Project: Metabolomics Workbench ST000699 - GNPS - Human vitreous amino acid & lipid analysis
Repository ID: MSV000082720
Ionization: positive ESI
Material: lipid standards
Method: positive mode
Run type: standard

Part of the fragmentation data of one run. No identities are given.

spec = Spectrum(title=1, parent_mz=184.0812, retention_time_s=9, mzs=[101.0081, 82.9979, 124.0233, 184.0805, 143.0570, 143.0304, 119.0183, 83.0226, 84.0086, 161.0649], intensities=[100, 83, 54, 35, 33, 26, 22, 7, 6, 5])

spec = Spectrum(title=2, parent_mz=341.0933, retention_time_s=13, mzs=[296.9416, 152.0538, 214.9394, 247.0418, 229.0280, 276.9569, 299.9247, 265.0458, 158.9883, 91.0488], intensities=[100, 97, 79, 57, 50, 48, 43, 40, 34, 33])

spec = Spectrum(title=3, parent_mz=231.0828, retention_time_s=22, mzs=[105.0230, 149.0091, 62.9797, 144.9770, 187.0232, 214.0739, 107.9595, 59.0597, 80.9427, 171.0552], intensities=[100, 52, 50, 29, 20, 12, 11, 11, 10, 9])

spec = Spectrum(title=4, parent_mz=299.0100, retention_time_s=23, mzs=[135.0028, 299.0096, 217.0823, 187.0000, 130.9386, 217.0068, 217.1056, 243.0630, 239.0495, 180.9778], intensities=[100, 45, 10, 10, 8, 7, 7, 4, 3, 3])

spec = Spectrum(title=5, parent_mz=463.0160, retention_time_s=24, mzs=[299.0099, 135.0022, 463.0147, 380.9568, 402.9461, 298.9530, 216.9974, 381.0147, 268.9997, 186.9921], intensities=[100, 62, 33, 18, 17, 11, 8, 7, 6, 6])

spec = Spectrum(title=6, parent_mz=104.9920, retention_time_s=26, mzs=[64.0194, 77.0403, 64.0312, 51.0286, 50.0191], intensities=[100, 20, 14, 11, 6])

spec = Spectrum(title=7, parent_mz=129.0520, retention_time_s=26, mzs=[129.0530, 87.0570, 61.9792, 84.9648, 112.1189, 55.0580], intensities=[100, 38, 13, 9, 6, 3])

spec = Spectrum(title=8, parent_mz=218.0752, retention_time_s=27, mzs=[98.9759, 158.0119, 140.0015, 158.9940, 104.9937, 116.9855, 159.0344, 136.0733, 200.0226, 177.0066], intensities=[100, 24, 21, 14, 12, 10, 9, 6, 5, 5])

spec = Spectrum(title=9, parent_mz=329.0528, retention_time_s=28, mzs=[329.0527, 252.9947, 162.9269, 104.9916, 262.9834, 247.0026, 157.0938, 98.9860, 266.9197, 266.1006], intensities=[100, 9, 5, 3, 3, 2, 2, 2, 2, 1])

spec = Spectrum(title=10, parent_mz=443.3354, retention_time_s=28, mzs=[443.3346, 339.0006, 426.3147, 357.0244, 338.9440, 296.9450, 256.9979, 275.0067, 276.9373, 175.1273], intensities=[100, 47, 42, 23, 22, 16, 12, 10, 8, 7])

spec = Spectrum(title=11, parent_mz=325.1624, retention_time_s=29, mzs=[279.1248, 233.0829, 307.1552, 163.0748, 237.1119, 135.0799, 209.1164, 195.1033, 235.1338, 121.0648], intensities=[100, 70, 45, 40, 30, 28, 24, 23, 20, 15])

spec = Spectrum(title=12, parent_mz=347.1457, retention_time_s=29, mzs=[347.1464, 302.9747, 220.9683, 199.0548, 301.1041, 139.0042], intensities=[100, 15, 10, 4, 3, 2])

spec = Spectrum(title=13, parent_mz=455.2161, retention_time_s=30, mzs=[455.2199, 69.0462, 387.1785, 69.0733, 105.0707, 105.0752], intensities=[100, 68, 15, 4, 3, 2])

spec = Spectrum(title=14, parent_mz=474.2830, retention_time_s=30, mzs=[88.1130, 474.2849, 88.0761, 387.1819], intensities=[100, 91, 9, 4])

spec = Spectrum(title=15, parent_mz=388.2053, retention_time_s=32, mzs=[105.0704, 106.0730, 121.0644, 282.1032, 122.0682, 77.0387, 103.0556, 370.1770, 129.0529, 371.3103], intensities=[100, 57, 12, 5, 5, 3, 3, 3, 3, 3])

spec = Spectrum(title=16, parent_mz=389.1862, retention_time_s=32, mzs=[389.1850, 105.0710, 106.0729, 263.0211, 121.0639, 107.0770, 220.9882, 129.0534, 120.0517, 149.0462], intensities=[100, 69, 42, 13, 9, 9, 5, 5, 4, 3])

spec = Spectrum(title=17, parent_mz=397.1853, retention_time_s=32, mzs=[351.1496, 256.9657, 209.0828, 274.9776, 333.1416, 193.0865, 311.9196, 143.0697, 338.9669, 305.1357], intensities=[100, 82, 75, 56, 45, 33, 20, 19, 18, 16])

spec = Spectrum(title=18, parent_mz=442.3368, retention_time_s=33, mzs=[425.3081, 442.3376, 291.2215, 407.2610, 117.0913, 339.0008, 233.1737, 175.1328, 59.0510, 88.1150], intensities=[100, 70, 20, 20, 19, 19, 19, 15, 15, 13])

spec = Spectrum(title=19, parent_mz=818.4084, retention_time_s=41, mzs=[415.2114, 432.2401, 818.4130, 387.1819, 119.0850, 404.2048, 404.2255, 295.1174, 734.3345], intensities=[100, 52, 27, 22, 15, 13, 3, 2, 2])

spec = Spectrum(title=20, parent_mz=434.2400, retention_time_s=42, mzs=[417.2173, 119.0857, 120.0890, 434.2417, 136.0839, 135.0802, 283.1461, 282.1447, 399.2878, 107.0886], intensities=[100, 36, 22, 15, 11, 11, 6, 6, 4, 3])

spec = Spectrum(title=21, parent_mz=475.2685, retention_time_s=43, mzs=[475.2706, 59.0637, 414.9537, 256.9667, 60.0646, 473.7401, 458.2325, 249.0784, 387.1906, 135.0876], intensities=[100, 16, 12, 6, 3, 2, 2, 2, 1, 1])

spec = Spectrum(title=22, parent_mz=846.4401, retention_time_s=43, mzs=[415.2130, 432.2400, 846.4456, 119.0862, 281.1379, 397.2068, 135.0811], intensities=[100, 56, 26, 11, 9, 7, 4])

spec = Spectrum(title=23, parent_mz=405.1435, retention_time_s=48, mzs=[388.1860, 238.9122, 105.0698, 405.1487, 332.1321, 194.9249, 121.0636, 338.9641, 259.0319, 300.9191], intensities=[100, 36, 35, 33, 32, 16, 16, 16, 13, 12])

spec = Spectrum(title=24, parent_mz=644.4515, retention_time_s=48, mzs=[230.2477, 644.4468, 459.2767], intensities=[100, 40, 4])

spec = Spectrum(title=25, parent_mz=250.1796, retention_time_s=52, mzs=[250.1775, 233.2043, 215.1278, 164.9538, 182.9616, 101.0613, 223.0043, 171.1402, 59.0676, 57.0715], intensities=[100, 12, 10, 5, 4, 3, 1, 1, 1, 1])

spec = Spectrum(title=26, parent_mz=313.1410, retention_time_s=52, mzs=[149.0235, 91.0555, 205.0889, 271.9394, 289.9485, 98.9767, 296.2210, 289.9601, 121.0279, 226.9842], intensities=[100, 92, 38, 35, 16, 11, 11, 8, 6, 6])

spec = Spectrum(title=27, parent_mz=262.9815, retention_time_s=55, mzs=[104.9939, 262.9782, 101.0076, 143.0574, 180.9755, 143.0177, 83.0002, 203.1116, 162.0130, 220.9715], intensities=[100, 97, 59, 32, 23, 23, 21, 16, 14, 11])

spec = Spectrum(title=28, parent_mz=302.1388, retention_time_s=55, mzs=[302.1375, 246.0748, 274.1070, 200.0717, 242.9482, 180.9781, 228.0627, 181.9799, 163.0748, 202.0935], intensities=[100, 66, 32, 23, 7, 6, 6, 5, 5, 4])

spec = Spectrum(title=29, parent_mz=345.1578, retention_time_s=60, mzs=[328.0839, 262.9796, 104.9934, 164.0792, 243.0184, 165.0813, 199.0238, 153.0683, 240.9651, 165.0027], intensities=[100, 59, 13, 12, 12, 11, 10, 9, 8, 7])

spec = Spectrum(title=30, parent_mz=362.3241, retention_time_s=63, mzs=[327.2512, 362.3217, 201.1486, 300.2879, 345.2646, 127.1115, 164.0804, 345.1610, 165.0804, 260.9553], intensities=[100, 64, 61, 23, 13, 11, 11, 10, 9, 8])

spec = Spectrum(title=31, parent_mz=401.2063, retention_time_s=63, mzs=[401.2092, 296.9531, 59.0634, 214.9542, 340.9771, 296.9781, 340.9504, 314.9721, 358.9820, 59.0877], intensities=[100, 77, 74, 42, 39, 27, 25, 20, 17, 15])

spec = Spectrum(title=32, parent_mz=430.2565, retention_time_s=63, mzs=[88.1136, 430.2569, 256.9673, 369.9846, 301.1622, 413.2824, 311.3008, 98.9721], intensities=[100, 68, 26, 18, 14, 12, 10, 5])

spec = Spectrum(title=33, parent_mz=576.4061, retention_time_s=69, mzs=[576.4102, 559.3767, 277.2191, 447.2506, 133.0882, 456.9541, 177.1144, 374.9374, 567.3130, 89.0601], intensities=[100, 34, 10, 5, 5, 3, 3, 2, 2, 2])

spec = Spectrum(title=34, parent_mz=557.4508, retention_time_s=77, mzs=[557.4428, 59.0640, 496.9498, 496.9741, 338.9574, 372.2308, 513.8459, 256.9644, 256.9518, 437.1861], intensities=[100, 44, 19, 17, 14, 14, 6, 6, 3, 3])

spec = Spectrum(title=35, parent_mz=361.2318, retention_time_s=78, mzs=[361.2346, 240.9864, 258.9971, 98.9757, 163.0737, 301.0434, 164.0778, 344.1548, 256.9971, 172.9457], intensities=[100, 45, 21, 9, 8, 7, 6, 5, 4, 4])

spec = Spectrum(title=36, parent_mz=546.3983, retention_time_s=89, mzs=[546.4014, 529.3760, 357.2900, 356.2885, 385.3214, 247.2054, 384.3193, 355.2841, 291.2339, 383.3147], intensities=[100, 40, 17, 16, 13, 10, 10, 9, 8, 7])

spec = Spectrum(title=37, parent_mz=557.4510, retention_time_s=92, mzs=[557.4496, 59.0629, 489.2176, 414.9441, 69.0453, 372.2339, 437.1792, 540.4384, 256.9749, 515.1943], intensities=[100, 40, 9, 8, 8, 8, 6, 6, 5, 5])

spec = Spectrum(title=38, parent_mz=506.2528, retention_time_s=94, mzs=[489.2306, 105.0701, 249.1109, 369.1681, 506.2482, 119.0500, 383.1423, 299.9562, 401.8312, 229.0918], intensities=[100, 30, 26, 23, 16, 9, 6, 4, 4, 3])

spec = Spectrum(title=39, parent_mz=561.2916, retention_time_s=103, mzs=[561.2972, 59.0630, 440.9669, 456.9736, 501.1118, 500.9462, 456.9165, 500.9754, 474.9893, 438.9193], intensities=[100, 13, 10, 5, 2, 2, 2, 1, 1, 1])

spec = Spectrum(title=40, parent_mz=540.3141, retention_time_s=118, mzs=[104.1081, 327.2903, 473.2539, 327.2087, 203.0104, 532.3419, 433.2060, 522.3339, 262.0818, 492.2743], intensities=[100, 50, 48, 44, 37, 34, 33, 29, 28, 26])

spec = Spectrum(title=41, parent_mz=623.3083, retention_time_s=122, mzs=[563.2775, 507.2527, 492.3442, 104.1076, 448.1794, 504.2041, 430.1684, 251.9601, 297.0190, 525.2601], intensities=[100, 74, 49, 33, 16, 11, 9, 6, 6, 4])

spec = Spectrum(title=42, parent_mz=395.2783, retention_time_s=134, mzs=[395.2737, 353.9461, 274.9378, 98.9734], intensities=[100, 21, 14, 3])

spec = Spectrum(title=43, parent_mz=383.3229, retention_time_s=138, mzs=[383.3263, 256.9682, 357.0122, 301.2098, 339.0066, 130.9314, 322.9919, 279.0156, 256.9474, 59.0617], intensities=[100, 9, 9, 8, 8, 5, 5, 4, 4, 4])

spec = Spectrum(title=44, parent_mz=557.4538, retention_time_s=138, mzs=[557.4481, 59.0627, 437.2079, 496.9512, 453.0815, 338.9702, 540.1816, 278.2112], intensities=[100, 43, 29, 24, 17, 7, 5, 3])

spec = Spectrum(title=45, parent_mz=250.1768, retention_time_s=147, mzs=[250.1769, 215.1281, 164.9547, 223.0030, 59.0640, 233.0630, 115.0838, 233.2127, 192.9639, 57.0359], intensities=[100, 13, 8, 7, 6, 4, 3, 3, 3, 1])

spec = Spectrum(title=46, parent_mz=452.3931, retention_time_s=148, mzs=[452.3988, 239.1453, 435.3650, 133.0849, 177.1104, 417.3128, 289.9484, 89.0580, 271.9447, 417.3042], intensities=[100, 74, 42, 29, 20, 14, 9, 8, 7, 6])

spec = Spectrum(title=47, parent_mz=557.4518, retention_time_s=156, mzs=[557.4578, 59.0619, 495.2597, 374.0912, 338.9679, 374.1092, 373.0889, 283.0417, 496.9408, 357.0595], intensities=[100, 36, 27, 16, 14, 12, 11, 9, 9, 9])

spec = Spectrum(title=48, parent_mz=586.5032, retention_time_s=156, mzs=[88.1121, 586.4952, 425.3742, 586.5117, 355.2790, 327.2475, 425.3484, 397.2928, 133.0902, 468.2011], intensities=[100, 72, 51, 45, 30, 20, 20, 16, 13, 12])

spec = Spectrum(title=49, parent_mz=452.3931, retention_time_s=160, mzs=[239.1487, 435.3760, 89.0607, 133.0880, 289.9487, 399.3253, 435.2949, 391.9752, 392.1708, 273.1694], intensities=[100, 66, 29, 25, 10, 9, 6, 6, 6, 5])

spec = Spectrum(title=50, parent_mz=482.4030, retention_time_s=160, mzs=[482.4040, 283.1745, 465.3800, 133.0873, 89.0596, 431.0832, 299.0865, 357.0655, 301.0600, 177.1080], intensities=[100, 63, 31, 14, 9, 7, 5, 3, 3, 2])

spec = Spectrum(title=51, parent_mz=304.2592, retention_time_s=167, mzs=[304.2607, 113.0598, 287.1470, 262.9796, 69.0366, 98.9763, 199.1667, 175.0153, 88.1148, 104.9919], intensities=[100, 87, 18, 15, 8, 6, 6, 4, 4, 3])

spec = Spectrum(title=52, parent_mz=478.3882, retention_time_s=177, mzs=[88.1130, 478.3861, 373.2363, 281.0540, 371.0973, 401.2196, 461.2859, 443.3216, 297.0784, 443.2892], intensities=[100, 52, 9, 8, 7, 6, 5, 5, 4, 4])

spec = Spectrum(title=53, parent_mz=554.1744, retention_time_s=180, mzs=[371.1011, 355.0702, 223.0630, 281.0503, 554.1750, 266.9986, 207.0330, 537.1488, 297.0821, 285.0097], intensities=[100, 79, 29, 25, 19, 18, 8, 8, 7, 6])

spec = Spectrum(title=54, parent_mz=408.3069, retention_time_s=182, mzs=[149.0230, 391.2842, 408.3059, 167.0335, 250.1780, 221.1745, 279.1590, 266.1727, 367.2537, 362.2997], intensities=[100, 43, 16, 16, 15, 10, 8, 6, 5, 4])

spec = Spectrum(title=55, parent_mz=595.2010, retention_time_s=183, mzs=[595.2007, 59.0625, 414.9541, 256.9671, 490.9090, 550.9692, 535.1824, 532.9260, 430.9106, 474.9662], intensities=[100, 39, 18, 8, 6, 6, 6, 6, 6, 6])

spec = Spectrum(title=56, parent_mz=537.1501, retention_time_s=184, mzs=[372.9426, 371.1036, 282.0515, 390.9503, 281.0583, 355.0705, 256.9627, 504.1152, 312.9209, 223.0628], intensities=[100, 59, 30, 26, 25, 24, 23, 23, 21, 19])

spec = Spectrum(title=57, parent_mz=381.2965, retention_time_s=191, mzs=[381.2969, 260.9579, 278.9674, 172.9444, 214.9522, 216.9509, 298.9536, 240.9883, 300.9936, 222.9689], intensities=[100, 40, 16, 11, 9, 8, 7, 6, 6, 5])

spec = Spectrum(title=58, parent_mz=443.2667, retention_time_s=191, mzs=[309.2108, 443.2686, 327.2204, 383.2441, 345.2270, 339.0052, 308.2285], intensities=[100, 79, 35, 11, 3, 3, 2])

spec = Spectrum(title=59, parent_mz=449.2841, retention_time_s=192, mzs=[367.2817, 449.2824, 389.2612, 59.0625, 315.2247, 104.9920, 375.2326, 372.0979, 356.0728], intensities=[100, 23, 19, 9, 9, 9, 3, 2, 2])

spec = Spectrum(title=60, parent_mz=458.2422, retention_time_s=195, mzs=[458.2483, 324.1876, 327.2938, 440.2391, 398.2255, 205.9995, 342.1873, 145.9777], intensities=[100, 69, 36, 24, 21, 19, 16, 5])
